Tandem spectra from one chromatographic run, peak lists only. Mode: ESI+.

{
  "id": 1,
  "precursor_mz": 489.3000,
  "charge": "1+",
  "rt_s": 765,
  "m_z": [164.0806,257.9758,284.2901,294.8958,319.1083,320.1126,321.1148,329.7526,375.1712,376.1750,377.1783,392.2998,432.2371,433.2438],
  "ab": [2,2,2,2,5,24,21,2,12,71,100,3,4,12]
}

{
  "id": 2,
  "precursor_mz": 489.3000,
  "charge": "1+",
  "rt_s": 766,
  "m_z": [376.1741,377.1831,431.3779,432.2172,433.1992,433.8105,471.3246,472.3000],
  "ab": [8,10,2,28,100,5,3,3]
}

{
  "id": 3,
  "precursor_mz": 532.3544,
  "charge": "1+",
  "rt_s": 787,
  "m_z": [319.1094,375.1720,431.2344,487.2969,532.3549],
  "ab": [4,100,76,26,4]
}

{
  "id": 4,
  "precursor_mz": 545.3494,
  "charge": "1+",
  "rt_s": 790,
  "m_z": [184.2094,283.1841,331.2688,393.2130,447.2909,464.5158,471.3473,482.3297,483.0790,487.3853,500.2670,509.2584,527.2385,528.1960],
  "ab": [18,14,13,13,15,34,16,31,25,40,70,22,100,68]
}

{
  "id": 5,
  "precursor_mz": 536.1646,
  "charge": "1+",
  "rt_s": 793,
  "m_z": [147.0656,149.0448,167.0553,221.0840,223.0633,225.0426,239.0947,281.0511,299.0617,326.9647,341.0178,344.9760,359.0284,415.0365],
  "ab": [5,61,12,12,11,5,6,81,100,8,11,28,15,38]
}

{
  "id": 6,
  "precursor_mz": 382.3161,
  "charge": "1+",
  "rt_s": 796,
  "m_z": [103.1363,175.0204,319.3343,322.1809,323.3447,324.1151,335.6678,337.2211,338.0624,340.1580,346.3601,364.2997,365.3123,366.2602],
  "ab": [100,49,7,6,4,4,2,57,5,2,4,23,10,3]
}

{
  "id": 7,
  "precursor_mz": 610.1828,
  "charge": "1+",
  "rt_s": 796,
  "m_z": [149.0447,167.0556,221.0839,239.0943,266.9979,281.0510,285.0094,299.0615,344.9761,355.0694,400.9842,415.0366,418.9945,425.3250],
  "ab": [16,2,30,14,7,17,31,19,5,100,12,9,7,5]
}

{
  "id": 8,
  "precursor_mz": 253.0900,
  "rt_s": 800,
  "m_z": [151.0621,175.0633,177.0537,179.1557,193.0640,195.0130,197.1536,207.1353,210.9532,211.8358,217.1836,221.2192,235.1473,235.9195],
  "ab": [5,4,6,5,17,18,11,14,51,5,16,4,100,12]
}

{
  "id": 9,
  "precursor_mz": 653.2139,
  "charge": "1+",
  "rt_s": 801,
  "m_z": [159.0806,201.1666,341.3930,467.2900,468.4667,513.1228,547.5507,571.9667,577.5349,593.3082,595.4517,607.6174,635.3301,636.3530],
  "ab": [8,8,21,9,46,8,10,9,20,17,13,13,100,24]
}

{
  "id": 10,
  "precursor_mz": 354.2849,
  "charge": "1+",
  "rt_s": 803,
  "m_z": [103.0702,175.0076,267.0455,309.1280,319.2612,336.3403,337.2101],
  "ab": [100,66,3,9,2,12,41]
}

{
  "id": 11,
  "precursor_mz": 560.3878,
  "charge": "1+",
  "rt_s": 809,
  "m_z": [307.3236,319.3615,383.4138,403.3177,459.3072,469.2569,478.6501,479.4615,497.4158,500.2165,515.3546,525.4999,542.5049,543.3675],
  "ab": [5,7,6,7,12,6,10,7,15,6,100,8,40,17]
}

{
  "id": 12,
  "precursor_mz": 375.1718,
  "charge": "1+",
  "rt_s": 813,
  "m_z": [263.0465,319.1091,375.1718],
  "ab": [50,100,52]
}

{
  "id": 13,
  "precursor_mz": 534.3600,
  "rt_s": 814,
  "m_z": [104.9353,195.0024,340.2940,375.1723,376.1753,377.1783,431.2340,432.2374,433.2401,474.8689,488.3005,489.3031,534.3604],
  "ab": [2,5,3,11,46,53,3,43,100,3,11,73,25]
}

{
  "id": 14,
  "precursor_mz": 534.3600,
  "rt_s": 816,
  "m_z": [432.2782,433.2746,488.4068,489.3210],
  "ab": [9,19,16,100]
}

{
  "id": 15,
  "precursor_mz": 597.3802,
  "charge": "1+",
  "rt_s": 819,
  "m_z": [236.8551,356.2277,421.4548,498.3522,515.0789,534.5101,539.1041,541.2126,552.3755,553.9390,561.5953,567.2689,579.4013,580.4223],
  "ab": [20,28,22,20,28,31,26,43,57,35,25,27,100,39]
}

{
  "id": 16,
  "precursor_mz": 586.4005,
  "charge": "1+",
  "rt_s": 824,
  "m_z": [263.2641,265.2648,357.2845,431.5214,448.3863,487.3618,505.4086,523.4867,526.3601,528.5413,541.3000,550.4011,568.3837,569.5095],
  "ab": [5,7,6,22,12,100,29,12,10,5,23,6,20,49]
}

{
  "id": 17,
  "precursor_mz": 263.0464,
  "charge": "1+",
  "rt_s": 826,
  "m_z": [123.1569,135.0205,163.2094,183.2186,187.2002,189.2291,201.0386,202.8773,205.1230,220.0530,220.9903,222.1410,245.1619,246.1263],
  "ab": [7,7,7,7,6,6,6,7,7,8,16,10,100,13]
}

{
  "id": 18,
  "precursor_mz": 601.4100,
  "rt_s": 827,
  "m_z": [488.1566,502.4438,513.1668,516.3267,527.2756,538.5026,541.3542,543.3010,544.2573,545.2425,558.8211,573.3149,583.3751,584.4899],
  "ab": [8,5,4,100,4,12,6,10,5,23,5,6,18,33]
}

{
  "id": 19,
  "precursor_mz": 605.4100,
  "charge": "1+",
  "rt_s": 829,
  "m_z": [265.2299,545.3339,546.4138,547.4040,549.1069,587.5065,588.3118],
  "ab": [6,2,18,100,4,2,2]
}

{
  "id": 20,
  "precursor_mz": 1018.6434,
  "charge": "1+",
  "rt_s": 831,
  "m_z": [531.2238,532.2954,772.5281,828.7794,847.3546,897.7063,913.4974,918.3982,930.4751,932.5559,956.7758,988.8711,1000.7739,1003.8734],
  "ab": [88,100,19,13,14,12,8,12,7,17,10,7,23,7]
}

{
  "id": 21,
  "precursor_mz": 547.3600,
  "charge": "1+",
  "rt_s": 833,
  "m_z": [405.3605,432.3520,487.2696,488.3183,502.2401,503.2682,529.3029,530.3668],
  "ab": [6,2,14,14,100,2,26,31]
}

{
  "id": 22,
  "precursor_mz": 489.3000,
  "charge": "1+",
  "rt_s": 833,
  "m_z": [319.1086,320.1131,321.1139,375.1744,376.1751,377.1779,432.2371,433.2407],
  "ab": [8,15,18,8,59,100,6,17]
}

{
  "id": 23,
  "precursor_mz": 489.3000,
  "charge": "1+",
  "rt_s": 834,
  "m_z": [376.2264,377.2139,431.4189,432.3055,433.2481,433.8758],
  "ab": [7,11,3,32,100,6]
}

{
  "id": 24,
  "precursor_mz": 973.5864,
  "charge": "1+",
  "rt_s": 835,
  "m_z": [263.0473,319.0647,375.1322,431.1917,487.3133,488.2657,917.3978],
  "ab": [3,10,59,46,100,3,2]
}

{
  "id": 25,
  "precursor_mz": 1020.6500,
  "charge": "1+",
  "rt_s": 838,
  "m_z": [531.3624,532.2931,533.4086,534.3077,696.2350,791.1283,829.7260,932.4102,939.3506,958.1182,961.4373,984.9657,1002.6263,1005.1787],
  "ab": [44,40,55,100,37,50,39,46,39,46,44,41,46,34]
}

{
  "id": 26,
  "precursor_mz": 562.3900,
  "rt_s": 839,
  "m_z": [266.2670,383.2950,431.3158,461.3864,487.3134,489.3645,499.5504,502.3605,506.3201,516.0784,517.3718,520.4708,544.2213,545.2544],
  "ab": [7,8,13,8,72,24,9,12,7,7,100,7,11,29]
}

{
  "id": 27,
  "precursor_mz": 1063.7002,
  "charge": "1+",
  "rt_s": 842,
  "m_z": [438.0209,463.3662,569.4423,570.5619,671.7440,809.5535,860.7400,932.3252,960.7417,965.3634,970.4601,1002.4913,1017.0764,1045.6190],
  "ab": [16,17,22,16,20,26,16,20,17,35,19,22,34,100]
}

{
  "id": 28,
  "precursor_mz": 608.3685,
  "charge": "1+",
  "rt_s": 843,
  "m_z": [247.1758,267.2812,472.3591,507.3530,535.2553,545.4452,548.4131,549.2375,550.3055,551.4452,552.3217,563.2230,590.4626,591.3165],
  "ab": [21,30,22,46,24,36,47,47,36,23,31,100,77,68]
}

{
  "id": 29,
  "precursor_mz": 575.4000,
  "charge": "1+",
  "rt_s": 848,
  "m_z": [357.3633,390.4323,403.2346,404.3279,442.3159,487.2754,488.2971,515.4589,517.3744,529.5748,530.4136,533.4807,557.3541,558.2079],
  "ab": [6,11,7,12,6,6,27,7,16,6,100,14,21,5]
}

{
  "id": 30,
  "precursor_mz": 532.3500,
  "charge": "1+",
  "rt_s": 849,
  "m_z": [319.1088,375.1718,431.2342,487.2966,532.3551],
  "ab": [4,100,77,29,4]
}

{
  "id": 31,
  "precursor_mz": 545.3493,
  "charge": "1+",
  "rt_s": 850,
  "m_z": [184.0302,185.0224,526.5209,527.4248,528.2006],
  "ab": [100,30,13,99,5]
}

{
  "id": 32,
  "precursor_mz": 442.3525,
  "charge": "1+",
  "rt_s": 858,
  "m_z": [109.1093,145.0385,221.2083,239.1984,245.1992,263.2145,270.3036,271.1729,365.2595,379.2389,383.2568,397.2778,424.2997,425.4005],
  "ab": [6,29,23,51,16,12,15,27,12,21,48,100,17,7]
}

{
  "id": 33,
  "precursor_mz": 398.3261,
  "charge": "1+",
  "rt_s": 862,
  "m_z": [85.0103,219.2095,227.1481,237.1841,255.2739,269.2210,283.2529,299.2157,338.2281,339.2606,340.2057,353.2826,380.1825,398.3304],
  "ab": [14,11,8,26,16,14,13,11,7,100,12,26,8,93]
}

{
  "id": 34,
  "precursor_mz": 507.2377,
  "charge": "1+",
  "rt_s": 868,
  "m_z": [194.9469,311.2832,354.3227,415.2223,416.2325,421.2820,445.4099,447.2017,448.2595,453.2750,463.2667,489.3550,490.3048,491.2753],
  "ab": [26,10,9,29,11,32,27,25,10,10,100,29,56,16]
}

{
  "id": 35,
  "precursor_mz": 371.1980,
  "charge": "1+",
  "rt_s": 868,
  "m_z": [101.0598,116.9680,159.0206,165.0309,195.0358,211.0515,215.0828,268.9497,285.0096,301.1223,310.9966,329.0073,355.0693,371.1981],
  "ab": [7,19,30,2,82,2,37,7,9,6,6,4,4,100]
}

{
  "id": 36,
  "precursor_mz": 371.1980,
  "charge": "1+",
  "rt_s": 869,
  "m_z": [129.0852,146.9494,158.9491,194.9338,214.9984,241.1508,259.1223,268.2744,301.1423,311.0832,315.2112,328.9917,353.1751,355.0461],
  "ab": [8,7,9,5,23,10,31,2,3,3,2,26,12,100]
}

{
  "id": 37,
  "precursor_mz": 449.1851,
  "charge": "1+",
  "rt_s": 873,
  "m_z": [146.9810,147.9637,154.9688,165.0517,211.0426,242.9949,243.9955,313.2906,314.2982,404.1697,405.2796,418.1958,432.2623,433.2501],
  "ab": [8,3,3,3,3,100,44,17,22,2,20,37,4,3]
}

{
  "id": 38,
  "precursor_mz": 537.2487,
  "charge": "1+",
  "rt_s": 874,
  "m_z": [149.0448,150.0434,167.0553,184.0731,221.0841,281.0508,282.0512,299.0614,300.0621,344.9761,345.9756,360.0290,415.0361,416.0368],
  "ab": [84,21,18,26,14,82,78,94,100,24,27,17,17,70]
}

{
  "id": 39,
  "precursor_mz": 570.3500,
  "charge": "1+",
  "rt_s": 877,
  "m_z": [183.9918,185.0170,186.0075,385.2535,507.4066,509.2073,525.3652,550.3509,552.3515,553.5261],
  "ab": [12,5,3,3,3,16,5,3,100,15]
}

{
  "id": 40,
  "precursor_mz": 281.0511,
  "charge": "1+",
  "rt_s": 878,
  "m_z": [137.0205,165.1611,179.1081,193.2201,211.2171,221.1753,222.9744,235.1486,237.1281,239.8772,245.1935,262.2520,263.1806,264.1198],
  "ab": [4,4,6,5,5,19,8,14,5,6,34,7,100,17]
}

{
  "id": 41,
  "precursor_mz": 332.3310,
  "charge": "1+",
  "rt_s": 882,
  "m_z": [117.0612,119.0306,169.1376,212.2024,213.0227,254.0235,255.0444,269.0783,275.0990,276.1154,286.2107,287.1358,314.2313,315.2716],
  "ab": [3,57,3,100,5,2,2,9,2,2,4,24,12,8]
}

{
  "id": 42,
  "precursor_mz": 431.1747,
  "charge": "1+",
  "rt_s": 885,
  "m_z": [208.9720,215.1476,241.2566,243.0530,271.1789,279.2086,318.9447,320.8753,335.1349,343.0482,353.2595,375.1170,386.3056,413.3247],
  "ab": [7,7,10,5,31,9,41,58,71,14,7,100,5,11]
}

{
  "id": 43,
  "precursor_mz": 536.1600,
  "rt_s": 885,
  "m_z": [149.0447,167.0552,184.0729,221.0839,223.0632,239.0946,281.0510,299.0615,326.9653,341.0176,344.9760,359.0283,415.0362,503.1074],
  "ab": [48,11,17,14,11,6,83,100,5,11,16,14,62,8]
}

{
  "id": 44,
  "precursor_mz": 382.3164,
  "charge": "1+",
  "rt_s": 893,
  "m_z": [103.0953,175.0634,209.1478,294.2552,319.2679,322.1608,326.1507,337.1949,364.3192,365.2682],
  "ab": [100,48,3,2,4,6,2,35,21,12]
}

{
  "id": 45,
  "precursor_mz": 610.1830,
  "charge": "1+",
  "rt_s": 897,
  "m_z": [149.0447,184.0730,221.0840,239.0945,266.9985,281.0511,285.0096,299.0616,344.9762,355.0695,400.9844,415.0363,418.9951,425.3269],
  "ab": [19,12,31,14,6,16,36,19,6,100,14,10,8,3]
}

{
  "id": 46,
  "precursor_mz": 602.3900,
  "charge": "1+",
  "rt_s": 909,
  "m_z": [364.9063,497.2907,499.3410,503.0128,521.4410,538.8738,539.4761,542.3510,543.3518,544.4343,557.3405,566.4581,584.4551,585.3365],
  "ab": [6,7,7,6,13,7,7,22,9,100,14,9,44,15]
}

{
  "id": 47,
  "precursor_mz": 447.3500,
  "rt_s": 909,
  "m_z": [93.0740,101.0472,147.1164,149.0233,158.9587,177.0311,183.1894,223.0522,259.0120,335.0432,340.9992,391.1072],
  "ab": [8,8,24,62,8,10,8,12,70,31,10,100]
}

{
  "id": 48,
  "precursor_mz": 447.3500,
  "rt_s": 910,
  "m_z": [141.1739,147.0886,149.1107,185.1473,269.3146,289.0709,307.2419,335.1830,389.3209,391.1310,392.2293,429.3138,430.2665,431.1549],
  "ab": [62,7,8,8,7,100,32,20,10,48,7,17,13,62]
}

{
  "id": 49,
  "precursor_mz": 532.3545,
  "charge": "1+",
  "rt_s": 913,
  "m_z": [319.1091,375.1718,431.2341,487.2965,532.3534],
  "ab": [4,100,74,27,4]
}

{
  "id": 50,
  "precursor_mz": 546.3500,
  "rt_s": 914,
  "m_z": [104.1070,105.1103,133.0858,165.0910,167.9795,184.0731,185.0767,186.0775,247.2052,291.2316,485.2035,501.1382,528.3350,546.3447],
  "ab": [50,16,6,3,5,100,35,21,3,4,21,3,12,30]
}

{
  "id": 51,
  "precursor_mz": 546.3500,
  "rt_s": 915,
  "m_z": [184.0169,185.0264,185.9652,361.3573,441.2689,485.2685,501.2527,526.4388,527.4558,528.3854,529.3918,530.0704],
  "ab": [17,6,4,3,3,17,12,4,6,100,100,7]
}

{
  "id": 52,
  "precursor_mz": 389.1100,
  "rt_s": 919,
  "m_z": [163.0437,279.2130,286.0883,301.0750,326.2132,329.1903,330.3448,331.2608,333.1798,344.2751,353.1266,370.7306,371.3589,372.2397],
  "ab": [10,11,7,8,34,21,11,12,31,41,18,12,100,11]
}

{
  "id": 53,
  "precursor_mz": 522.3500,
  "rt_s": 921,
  "m_z": [104.1070,105.1103,184.0731,185.0768,186.0775,461.2035,504.3358,522.3449],
  "ab": [50,16,100,37,24,2,11,39]
}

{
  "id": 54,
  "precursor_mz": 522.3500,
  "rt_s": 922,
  "m_z": [183.9892,185.0241,186.0143,502.3622,503.3792,504.3402,505.2314],
  "ab": [24,10,4,3,45,100,3]
}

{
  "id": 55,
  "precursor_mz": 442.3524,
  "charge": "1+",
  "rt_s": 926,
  "m_z": [145.0345,221.2094,239.1584,242.1958,245.2414,270.2157,271.1203,365.3801,379.2765,383.2966,397.2713,424.3813,425.3423,433.5098],
  "ab": [8,9,17,4,5,8,19,4,15,13,100,13,6,4]
}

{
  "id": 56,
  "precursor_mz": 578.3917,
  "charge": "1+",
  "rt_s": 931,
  "m_z": [195.1931,254.8882,493.2666,497.3243,504.3258,515.5384,517.2322,518.4130,519.3170,520.3789,522.1906,533.3939,560.3634,561.2138],
  "ab": [14,9,9,8,11,12,9,25,27,100,7,44,52,42]
}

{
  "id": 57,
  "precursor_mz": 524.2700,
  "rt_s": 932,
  "m_z": [339.2675,463.2302,464.1903,479.3293,481.2666,482.3222,505.2700,506.2947,507.4055],
  "ab": [6,100,6,2,80,6,7,31,2]
}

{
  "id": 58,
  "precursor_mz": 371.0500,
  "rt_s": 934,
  "m_z": [128.9766,147.0590,194.9998,241.2423,259.1801,269.0661,295.0833,311.1440,326.2998,329.0017,329.7954,352.2225,353.1280,355.1860],
  "ab": [26,25,19,33,100,9,13,12,6,100,5,6,30,60]
}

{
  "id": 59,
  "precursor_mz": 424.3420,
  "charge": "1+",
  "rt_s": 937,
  "m_z": [175.1055,189.1326,245.1995,263.2457,269.2657,283.2270,295.2546,361.2167,364.0565,365.2550,379.2741,406.2799,407.3416,424.3463],
  "ab": [7,5,15,9,5,8,5,14,6,10,25,22,32,100]
}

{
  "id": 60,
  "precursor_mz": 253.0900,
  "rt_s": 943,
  "m_z": [123.1323,147.0542,153.0418,169.1139,175.0518,179.2147,193.0847,195.0646,197.1555,207.1593,211.0189,217.1979,235.1572,236.1173],
  "ab": [7,7,6,14,12,7,13,37,16,37,54,27,100,12]
}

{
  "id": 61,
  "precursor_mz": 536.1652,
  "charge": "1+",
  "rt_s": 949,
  "m_z": [147.0659,149.0449,167.0554,184.0733,221.0842,223.0634,225.0426,281.0512,299.0619,326.9660,341.0180,344.9762,359.0285,415.0367],
  "ab": [5,57,12,12,11,10,5,81,100,7,12,25,13,42]
}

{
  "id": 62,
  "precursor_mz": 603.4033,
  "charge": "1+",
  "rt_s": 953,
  "m_z": [265.2313,279.1319,519.4749,531.1991,541.3615,544.4136,545.4615,546.3537,559.4274,568.2744,569.5189,586.4535,587.4373,595.6868],
  "ab": [4,4,4,3,10,7,15,100,15,4,5,16,47,6]
}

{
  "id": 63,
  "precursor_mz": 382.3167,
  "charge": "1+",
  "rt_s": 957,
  "m_z": [103.0484,175.0540,319.1885,321.2204,335.4172,337.2370,338.0966,346.4182,347.1941,359.7634,364.3381,365.3817,382.3180],
  "ab": [100,57,5,2,2,29,2,3,4,3,16,5,4]
}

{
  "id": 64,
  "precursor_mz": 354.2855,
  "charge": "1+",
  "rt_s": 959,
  "m_z": [103.0719,175.0361,266.9912,294.1492,309.1839,336.3424,337.2392],
  "ab": [100,61,3,2,7,10,38]
}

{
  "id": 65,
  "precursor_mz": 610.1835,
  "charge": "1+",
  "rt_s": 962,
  "m_z": [149.0447,167.0551,184.0730,221.0839,239.0943,266.9988,281.0511,285.0094,299.0616,344.9754,355.0694,400.9846,415.0360,418.9942],
  "ab": [15,3,12,27,12,4,13,29,18,5,100,13,8,6]
}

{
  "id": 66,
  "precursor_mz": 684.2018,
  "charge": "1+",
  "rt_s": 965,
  "m_z": [149.0446,221.0838,223.0633,225.0427,239.0945,281.0508,285.0092,299.0617,341.0175,355.0694,359.0281,400.9826,429.0882,474.9994],
  "ab": [29,41,6,33,20,14,23,13,67,63,100,10,36,6]
}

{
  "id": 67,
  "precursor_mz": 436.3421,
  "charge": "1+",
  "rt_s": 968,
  "m_z": [282.2710,293.1268,307.1349,322.9008,373.2347,376.1136,391.2375,392.2013,418.2437,419.2412],
  "ab": [5,2,20,3,2,3,100,3,18,4]
}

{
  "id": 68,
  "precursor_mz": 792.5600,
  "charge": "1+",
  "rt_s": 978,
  "m_z": [605.7369,606.5940,607.5609,651.5468,774.5316],
  "ab": [17,19,100,7,7]
}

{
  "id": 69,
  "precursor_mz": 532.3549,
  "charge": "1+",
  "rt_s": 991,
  "m_z": [319.1099,375.1723,431.2347,487.2971],
  "ab": [6,100,59,17]
}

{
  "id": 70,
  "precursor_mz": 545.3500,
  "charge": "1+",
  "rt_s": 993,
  "m_z": [104.1071,105.1101,184.0732,185.0767,314.1192,317.0655,443.0739,444.0807,500.1447,500.2504,520.9586,527.3305,545.3433],
  "ab": [44,10,100,17,3,2,4,10,12,2,2,8,11]
}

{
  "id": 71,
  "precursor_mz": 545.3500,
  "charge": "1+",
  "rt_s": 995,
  "m_z": [184.1076,185.0854,360.2552,447.4227,482.3547,485.2236,486.7259,487.3999,499.4674,500.1679,501.1234,527.3498,528.4100,536.7871],
  "ab": [20,7,6,5,7,19,7,10,17,94,28,100,18,8]
}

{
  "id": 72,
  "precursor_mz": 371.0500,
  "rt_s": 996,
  "m_z": [111.0578,128.9474,146.9974,195.0609,241.1100,259.1230,294.9567,311.1353,325.2216,326.2220,328.9683,353.1948,354.1364,355.0171],
  "ab": [7,23,28,21,26,100,10,7,7,9,83,29,6,38]
}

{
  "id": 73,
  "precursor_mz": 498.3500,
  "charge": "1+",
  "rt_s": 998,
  "m_z": [104.1070,184.0731,185.0767,186.0775,480.3339,498.3449],
  "ab": [4,100,41,32,4,2]
}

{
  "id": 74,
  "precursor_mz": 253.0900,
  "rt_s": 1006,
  "m_z": [111.1046,123.1297,151.1888,168.9036,193.0824,195.0885,197.1762,207.2031,209.1285,211.0099,212.1164,217.2729,235.1954,236.2085],
  "ab": [5,5,9,9,12,24,7,12,8,72,5,17,100,5]
}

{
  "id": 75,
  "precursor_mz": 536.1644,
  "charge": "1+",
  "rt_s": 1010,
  "m_z": [147.0653,149.0448,167.0552,221.0840,223.0634,225.0425,239.0943,281.0510,299.0616,326.9653,341.0179,344.9760,359.0282,415.0365],
  "ab": [5,62,13,13,11,5,6,81,100,8,10,26,15,40]
}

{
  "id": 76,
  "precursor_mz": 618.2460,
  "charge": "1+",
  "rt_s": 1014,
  "m_z": [305.9468,306.8115,346.0405,519.3487,530.2060,541.2466,549.3879,555.4773,573.4091,583.4056,600.3639,601.3779],
  "ab": [100,9,4,2,3,2,7,4,14,3,21,8]
}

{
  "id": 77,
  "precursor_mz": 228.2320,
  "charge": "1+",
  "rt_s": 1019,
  "m_z": [98.0581,116.0996,119.0499,157.1632,168.0082,169.2172,170.1075,183.0201,185.9865,192.1398,193.1762,200.0637,210.1356,211.1249],
  "ab": [7,8,8,6,13,17,12,16,24,32,31,6,100,62]
}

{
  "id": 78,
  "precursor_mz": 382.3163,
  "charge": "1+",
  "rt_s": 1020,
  "m_z": [103.0573,119.1044,175.1054,184.0914,220.2053,319.1525,322.0801,324.2651,327.1168,337.2320,338.1309,346.3705,364.3227,365.4116],
  "ab": [100,4,44,2,3,4,3,3,5,38,2,8,27,12]
}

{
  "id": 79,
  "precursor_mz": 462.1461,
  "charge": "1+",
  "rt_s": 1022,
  "m_z": [365.3194,381.2328,399.1348,402.3122,406.2479,417.1969,433.3499,434.2774,443.3960,444.3908,445.1746,446.0135],
  "ab": [2,2,7,4,4,13,3,11,4,16,100,3]
}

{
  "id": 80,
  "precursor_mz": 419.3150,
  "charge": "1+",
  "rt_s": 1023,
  "m_z": [127.0827,149.0769,247.1670,265.3174,275.0575,293.2536,340.2521,356.2802,374.2531,375.0260,377.1016,401.3473,402.3035,411.0157],
  "ab": [51,14,5,14,100,33,6,10,17,4,6,43,13,5]
}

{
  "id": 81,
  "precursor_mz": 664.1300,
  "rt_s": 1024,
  "m_z": [479.5142,518.4109,535.5381,601.5295,606.4857,607.5579,608.4966,618.6805,619.5815,621.5012,629.6365,646.3397,647.4630,655.3925],
  "ab": [22,16,11,15,18,26,61,29,24,100,12,69,92,11]
}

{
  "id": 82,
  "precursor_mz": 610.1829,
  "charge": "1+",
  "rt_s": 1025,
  "m_z": [149.0447,167.0556,184.0732,221.0841,239.0945,266.9984,281.0509,285.0095,299.0615,344.9764,355.0695,400.9848,415.0364,418.9949],
  "ab": [16,3,7,27,11,5,15,29,17,4,100,11,8,6]
}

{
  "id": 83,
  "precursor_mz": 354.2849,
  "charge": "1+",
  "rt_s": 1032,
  "m_z": [103.0645,175.0966,267.1143,309.3109,336.1617,337.2084],
  "ab": [100,76,2,7,10,43]
}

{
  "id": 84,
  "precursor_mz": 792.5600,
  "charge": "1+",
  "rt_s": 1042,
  "m_z": [605.6036,606.6277,607.5822,651.5886,774.3655],
  "ab": [12,16,100,8,4]
}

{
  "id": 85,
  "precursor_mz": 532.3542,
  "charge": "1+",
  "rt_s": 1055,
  "m_z": [391.2791,431.2406,486.4455,487.3353,488.2186,514.3718,515.3615],
  "ab": [13,25,2,100,3,3,3]
}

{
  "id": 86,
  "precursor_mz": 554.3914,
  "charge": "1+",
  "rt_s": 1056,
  "m_z": [283.8387,327.1058,413.3015,491.4601,496.3369,497.3165,498.2861,509.3984,510.2456,524.2630,536.3008,537.4002],
  "ab": [3,5,22,4,100,3,3,14,2,3,8,2]
}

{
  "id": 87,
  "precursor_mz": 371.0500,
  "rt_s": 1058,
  "m_z": [128.9950,147.0849,195.0243,241.1437,259.1385,268.3374,294.9609,311.0277,326.2595,329.0261,330.0177,353.0915,354.2881,355.0673],
  "ab": [19,17,17,18,60,9,11,11,6,100,7,24,5,34]
}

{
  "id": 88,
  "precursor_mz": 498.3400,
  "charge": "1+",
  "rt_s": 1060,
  "m_z": [104.1070,105.1102,106.1104,184.0730,185.0768,186.0774,315.2804,480.3348,498.3452],
  "ab": [53,18,2,100,39,32,2,12,22]
}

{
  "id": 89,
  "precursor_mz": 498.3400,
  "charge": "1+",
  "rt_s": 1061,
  "m_z": [104.0788,105.0482,184.0035,185.0042,186.0289,478.3861,479.3693,480.3409,481.2625],
  "ab": [8,3,29,13,7,4,41,100,3]
}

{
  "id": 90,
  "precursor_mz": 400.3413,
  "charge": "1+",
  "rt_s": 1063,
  "m_z": [85.0502,239.2194,256.1958,299.1671,300.1680,341.2450,341.8992,355.3200,400.3382],
  "ab": [9,13,3,3,6,100,6,4,51]
}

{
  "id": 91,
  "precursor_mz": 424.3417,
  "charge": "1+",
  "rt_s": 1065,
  "m_z": [221.2433,245.1907,263.2397,270.2414,281.2158,361.3699,365.2628,366.2267,379.2957,406.2776,407.2882],
  "ab": [4,10,15,2,2,2,100,6,16,21,18]
}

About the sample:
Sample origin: Mus musculus
Instrument: LTQ Orbitrap Velos
Study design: Mouse lungs were collected after infection with wild-type H7N9 influenza virus, mutant H7N9 viruses or mock inoculum. Lipidomics was measured at 1, 2, 4 and 7 days post infection to follow the host lipid response over time.
Sample: treatment: mock infection (PBS); time: 1 days; material: lung; method: lipidomics LC-MS/MS positive mode, LTQ Orbitrap Velos
Project: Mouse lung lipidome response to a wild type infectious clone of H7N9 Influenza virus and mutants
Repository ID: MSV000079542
